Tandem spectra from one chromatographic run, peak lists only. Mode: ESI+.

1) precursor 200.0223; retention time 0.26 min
54.984|43; 56.963|119; 71.949|118; 98.970|999; 116.979|538; 134.988|360; 139.993|136; 152.997|121; 158.002|243; 158.986|25
159.024|28; 176.012|102; 176.996|75; 177.032|187; 195.006|164; 195.041|168

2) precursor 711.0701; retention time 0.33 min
177.032|122; 179.029|88; 283.033|116; 285.029|165; 287.027|39; 336.034|505; 338.031|999; 340.027|355; 389.033|58; 391.030|168
393.027|77; 442.032|118; 444.030|406; 446.027|284; 495.033|33; 497.030|210; 499.027|210; 552.026|22; 605.026|35; 658.027|51

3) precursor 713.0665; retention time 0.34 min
177.043|106; 179.040|117; 181.037|28; 283.050|85; 285.047|205; 287.044|115; 336.053|275; 338.051|999; 339.049|22; 340.048|802
342.044|148; 389.056|30; 391.053|167; 393.051|201; 395.047|54; 442.058|48; 444.057|328; 446.054|571; 448.051|231; 497.060|144
499.057|361; 501.054|220; 552.061|59; 553.059|47; 554.057|34; 605.063|36; 607.060|57; 658.065|21; 660.063|69; 713.067|183

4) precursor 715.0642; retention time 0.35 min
177.043|103; 179.040|152; 181.037|56; 283.049|49; 285.047|168; 287.043|159; 289.040|45; 336.053|138; 338.051|735; 340.048|999
341.008|25; 342.044|474; 343.005|34; 344.041|51; 391.053|86; 393.050|189; 395.048|132; 397.046|26; 444.057|138; 446.054|451
448.051|473; 450.047|121; 497.060|41; 499.057|220; 501.055|359; 503.051|135; 552.062|23; 553.060|29; 554.058|41; 607.061|43
609.058|41; 660.063|31; 662.061|65; 715.065|220

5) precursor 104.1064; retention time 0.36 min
58.063|976; 59.069|62; 59.896|62; 60.079|999

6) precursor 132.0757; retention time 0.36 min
69.074|48; 69.084|127; 86.097|588; 90.054|322; 132.079|999

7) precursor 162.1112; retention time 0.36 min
58.068|46; 60.050|105; 60.084|93; 102.092|61; 120.967|999; 162.113|709

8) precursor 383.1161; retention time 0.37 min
112.896|24; 120.966|93; 136.940|999; 186.995|27; 202.969|355; 218.943|582; 284.806|29; 284.973|587; 300.947|798; 366.978|22

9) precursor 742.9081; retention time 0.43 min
136.939|352; 176.874|94; 202.971|37; 218.942|440; 234.916|499; 284.815|44; 284.970|83; 292.878|106; 300.946|638; 316.918|999
332.896|271; 334.870|53; 382.945|120; 398.924|408; 414.895|383; 448.980|58; 464.951|260; 480.923|578; 496.900|513; 512.872|280
546.957|135; 562.758|61; 562.929|533; 562.980|50; 570.829|39; 578.901|434; 586.807|47; 594.875|669; 596.876|55; 610.845|84
644.853|74; 644.927|240; 644.962|74; 676.889|201; 692.850|314; 742.907|996

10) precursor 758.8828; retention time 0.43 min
136.938|186; 202.968|43; 218.942|308; 234.918|180; 284.970|113; 292.873|46; 300.946|557; 308.850|65; 316.919|800; 332.891|74
332.903|57; 382.942|45; 382.955|101; 398.922|294; 414.894|189; 464.778|70; 464.948|299; 480.927|756; 481.075|68; 496.898|337
512.876|112; 546.955|61; 562.766|59; 562.928|588; 578.905|908; 594.871|342; 610.856|69; 644.930|143; 660.904|407; 676.885|71
692.847|143; 742.906|600; 743.049|51; 743.349|110; 743.416|68; 758.885|999

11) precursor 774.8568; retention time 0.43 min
136.940|240; 218.943|402; 234.915|207; 284.970|73; 292.874|67; 300.946|558; 316.920|933; 332.896|195; 382.944|93; 398.926|450
405.000|101; 414.897|209; 415.033|56; 464.951|179; 480.928|799; 481.072|50; 496.899|628; 496.934|59; 497.032|51; 512.873|201
562.933|442; 578.814|66; 578.902|999; 594.879|720; 610.853|68; 660.904|174; 660.922|46; 676.793|83; 676.888|381; 677.040|83
692.874|96; 742.906|297; 758.881|686; 758.947|88; 759.032|95; 774.858|719

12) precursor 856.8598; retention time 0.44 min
136.937|126; 218.946|305; 234.917|192; 292.876|64; 300.945|500; 316.920|999; 332.893|258; 382.781|97; 398.926|366; 414.894|186
480.925|633; 496.815|55; 496.901|700; 562.929|253; 578.905|867; 588.189|45; 594.783|45; 594.874|558; 594.938|159; 610.848|193
660.910|231; 660.947|40; 676.803|73; 676.869|247; 676.894|169; 692.859|65; 714.774|66; 742.927|85; 758.878|676; 768.695|34
774.776|216; 774.857|700; 774.922|52; 775.389|35; 796.894|52; 856.850|502

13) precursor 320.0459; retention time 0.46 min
136.942|172; 138.940|211; 160.897|211; 176.876|92; 177.007|46; 189.081|71; 206.075|50; 218.942|404; 218.959|77; 220.941|292
234.922|159; 242.112|54; 274.909|143; 274.932|57; 279.036|848; 295.013|282; 297.045|119; 316.912|92; 317.092|154; 317.126|185
317.150|62; 320.046|999

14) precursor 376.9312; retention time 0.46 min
94.929|78; 114.891|85; 115.061|33; 136.940|210; 136.976|36; 138.937|23; 160.898|141; 176.872|51; 176.889|51; 278.903|102
278.946|121; 279.038|160; 279.080|96; 279.161|51; 290.883|46; 292.985|59; 294.084|26; 294.871|303; 294.929|308; 295.123|53
297.048|92; 316.869|41; 319.093|999; 319.159|55; 320.043|148; 320.051|53; 320.097|607; 320.157|41; 320.193|96; 376.933|487

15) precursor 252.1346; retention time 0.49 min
59.052|38; 101.064|49; 122.060|54; 123.045|14; 168.120|48; 217.159|54; 235.169|110; 252.137|999

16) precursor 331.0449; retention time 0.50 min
56.967|55; 126.024|42; 137.058|35; 139.025|52; 152.111|36; 164.023|71; 166.950|43; 174.042|44; 199.071|57; 212.019|32
214.023|32; 217.081|55; 225.053|124; 243.066|180; 245.040|46; 249.062|47; 251.055|47; 252.135|70; 261.073|108; 269.048|49
277.083|666; 277.106|36; 277.170|37; 277.183|37; 277.217|55; 278.216|86; 287.053|317; 294.216|76; 295.185|38; 296.232|115
299.156|38; 305.066|220; 312.038|52; 312.132|105; 312.192|999; 331.044|961

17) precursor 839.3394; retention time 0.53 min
425.136|527; 453.167|999; 839.338|135

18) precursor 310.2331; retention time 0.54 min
101.061|28; 135.081|19; 190.086|19; 249.090|36; 249.184|51; 250.177|940; 261.112|152; 261.142|67; 266.151|351; 266.182|23
268.153|30; 269.063|37; 293.183|63; 293.205|24; 310.235|999

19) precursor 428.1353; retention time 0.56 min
133.101|23; 135.117|21; 147.114|22; 161.131|22; 163.151|29; 187.144|21; 201.166|31; 233.154|50; 247.171|26; 283.240|86
307.243|81; 325.251|193; 343.207|23; 343.263|999; 361.274|287; 368.000|36; 396.310|155; 428.138|130

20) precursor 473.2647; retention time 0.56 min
59.063|299; 454.170|999; 473.263|768

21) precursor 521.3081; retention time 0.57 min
439.197|48; 453.163|44; 454.169|546; 459.173|38; 473.263|999; 521.308|906

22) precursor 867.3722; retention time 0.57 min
451.723|51; 453.166|999; 454.058|126; 454.079|74; 454.243|68; 454.289|23; 454.380|97; 454.410|108; 454.554|251; 454.722|198
454.881|170; 455.057|252; 867.366|221

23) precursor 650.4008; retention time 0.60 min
119.085|27; 219.173|257; 415.210|136; 432.240|31; 437.190|57; 453.168|40; 454.170|60; 500.707|22; 502.315|999; 650.404|269

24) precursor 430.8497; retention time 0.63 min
119.087|102; 133.065|283; 133.090|26; 135.079|107; 279.123|72; 281.134|31; 295.113|35; 297.129|102; 397.205|68; 415.207|999
418.219|313; 418.261|28

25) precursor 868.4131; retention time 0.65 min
453.165|999; 454.170|959; 455.060|30

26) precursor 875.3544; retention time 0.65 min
453.167|999; 454.171|985; 460.268|47; 461.272|52; 875.356|171

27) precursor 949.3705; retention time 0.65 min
415.214|22; 437.194|25; 453.167|999; 454.170|189; 460.269|60; 461.274|48; 475.150|28; 535.168|235; 867.369|25; 875.359|433
889.345|58; 949.374|195

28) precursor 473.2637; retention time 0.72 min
59.063|326; 437.194|189; 473.264|999

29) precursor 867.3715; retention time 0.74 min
451.723|29; 453.167|999; 454.059|34; 454.245|46; 454.383|31; 454.411|23; 454.558|120; 454.723|35; 454.882|28; 867.370|216

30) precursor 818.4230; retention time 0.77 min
119.085|103; 135.080|52; 281.137|62; 331.130|108; 387.192|999; 404.218|248; 415.211|874; 432.236|239; 460.270|201; 801.396|41
818.423|268

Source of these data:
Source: Mus musculus
Preparation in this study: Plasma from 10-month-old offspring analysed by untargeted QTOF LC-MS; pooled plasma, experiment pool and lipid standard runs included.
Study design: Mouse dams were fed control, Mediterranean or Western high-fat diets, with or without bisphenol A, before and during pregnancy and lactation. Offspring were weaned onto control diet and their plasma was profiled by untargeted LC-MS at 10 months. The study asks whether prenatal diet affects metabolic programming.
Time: 10 months
Material: plasma
Treatment: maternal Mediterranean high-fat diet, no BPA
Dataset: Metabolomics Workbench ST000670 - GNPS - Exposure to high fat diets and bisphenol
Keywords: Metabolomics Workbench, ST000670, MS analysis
